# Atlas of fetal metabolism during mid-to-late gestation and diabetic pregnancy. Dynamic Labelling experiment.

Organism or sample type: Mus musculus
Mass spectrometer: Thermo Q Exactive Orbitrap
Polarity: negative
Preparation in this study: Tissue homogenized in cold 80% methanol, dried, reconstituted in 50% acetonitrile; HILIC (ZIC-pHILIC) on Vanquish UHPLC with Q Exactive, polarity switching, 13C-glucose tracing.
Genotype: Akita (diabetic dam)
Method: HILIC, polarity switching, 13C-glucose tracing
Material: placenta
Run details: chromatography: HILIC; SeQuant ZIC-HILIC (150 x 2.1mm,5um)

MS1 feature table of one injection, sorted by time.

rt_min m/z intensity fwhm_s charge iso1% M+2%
3.81 173.9829 3.2e4 13 - - -
3.81 189.9568 1.7e4 13 - - -
3.81 72.0077 1.6e4 39 - - -
3.81 219.0888 1.2e4 23 - - -
3.81 181.0354 1.1e4 16 - - -
3.86 159.0760 1.7e5 13 - - -
3.86 415.1819 3.6e4 20 - - -
3.86 149.0440 2.8e4 29 - - -
3.86 122.0313 1.3e4 39 - - -
3.86 133.0644 1.0e4 26 - - -
3.92 156.1015 1.3e5 29 1 11 -
3.92 164.0565 5.6e4 23 - - -
3.92 185.0918 2.6e4 29 - - -
3.92 94.0284 9.9e3 20 - - -
3.92 168.0651 9.7e3 19 - - -
3.97 155.0084 1.0e5 16 1 16 -
3.97 322.1132 7.3e4 39 - - -
3.97 218.1022 5.2e4 26 - - -
3.97 196.0715 4.2e4 29 - - -
3.97 220.0918 3.9e4 32 - - -
3.97 448.7878 3.6e4 48 - - -
3.97 296.0990 3.5e4 29 - - -
3.97 176.0551 3.2e4 26 - - -
3.97 281.0172 3.1e4 19 - - -
3.97 320.0910 3.0e4 16 - - -
3.97 265.0433 2.9e4 23 - - -
3.97 391.8169 2.6e4 55 - - -
3.97 166.0602 2.3e4 26 - - -
3.97 200.0553 2.0e4 19 - - -
3.97 209.0895 1.6e4 23 - - -
3.97 384.8147 1.2e4 29 - - -
3.97 570.7259 1.2e4 13 - - -
3.97 586.6994 1.1e4 13 - - -
4.03 243.0612 1.7e5 26 1 8 -
4.03 189.0868 1.4e5 19 - - -
4.03 195.0433 8.1e4 19 - - -
4.03 145.0604 7.3e4 19 - - -
4.03 269.8791 5.0e4 74 - - -
4.03 139.0498 3.8e4 29 - - -
4.03 253.0489 3.1e4 23 - - -
4.03 201.1120 1.7e4 51 - - -
4.03 504.7542 1.6e4 39 - - -
4.03 431.8089 1.3e4 32 - - -
4.03 199.0712 1.1e4 23 - - -
4.03 123.0185 1.1e4 36 - - -
4.03 267.0591 1.1e4 13 - - -
4.03 138.0659 1.0e4 20 - - -
4.03 199.0056 1.0e4 26 - - -
4.03 142.0496 1.0e4 20 - - -
4.08 198.1123 1.2e5 26 1 10 -
4.08 245.0768 1.1e5 23 1 10 -
4.08 150.0158 5.1e4 29 - - -
4.08 82.0284 3.7e4 145 - - -
4.08 140.9848 2.6e4 26 - - -
4.08 279.0380 1.7e4 16 - - -
4.08 210.0430 1.4e4 16 - - -
4.08 411.1255 1.3e4 26 - - -
4.08 447.7830 1.3e4 13 - - -
4.08 174.0396 1.0e4 13 - - -
4.08 152.0452 9.7e3 16 - - -
4.08 177.0769 9.6e3 26 - - -
4.13 187.0711 1.4e5 29 1 7 -
4.13 157.0117 1.4e5 19 - - -
4.13 126.0182 4.7e4 23 - - -
4.13 144.0288 4.7e4 23 - - -
4.13 325.8454 2.5e4 52 - - -
4.13 294.9242 2.3e4 13 - - -
4.13 166.0457 2.2e4 104 - - -
4.13 278.9503 2.0e4 16 - - -
4.13 136.0267 1.9e4 19 - - -
4.13 447.2079 1.9e4 36 - - -
4.13 144.0651 1.7e4 48 - - -
4.13 91.0386 1.6e4 19 - - -
4.13 153.0291 1.5e4 26 - - -
4.13 337.0852 1.3e4 32 - - -
4.13 185.0554 1.2e4 22 - - -
4.13 425.9031 1.2e4 29 - - -
4.19 74.0233 1.3e5 26 - - -
4.19 172.9857 1.3e5 19 - - -
4.19 142.9906 7.3e4 16 - - -
4.19 168.0261 4.6e4 19 - - -
4.19 219.0974 3.4e4 32 - - -
4.19 260.0168 2.5e4 16 - - -
4.19 262.8769 2.4e4 58 - - -
4.19 201.0868 1.4e4 35 - - -
4.19 70.0284 1.2e4 13 - - -
4.19 466.7595 1.1e4 26 - - -
4.19 128.0385 8.7e3 16 - - -
4.24 130.0818 1.4e5 22 - - -
4.24 144.0440 1.3e5 19 - - -
4.24 207.0762 8.1e4 19 - - -
4.24 184.0004 5.2e4 22 - - -
4.24 313.1370 4.6e4 16 - - -
4.24 176.0704 3.9e4 26 - - -
4.24 104.0338 3.4e4 19 - - -
4.24 84.0440 2.8e4 22 - - -
4.24 177.0907 1.9e4 51 - - -
4.24 78.9654 1.8e4 104 - - -
4.24 245.0319 1.8e4 13 - - -
4.24 400.7882 1.5e4 32 - - -
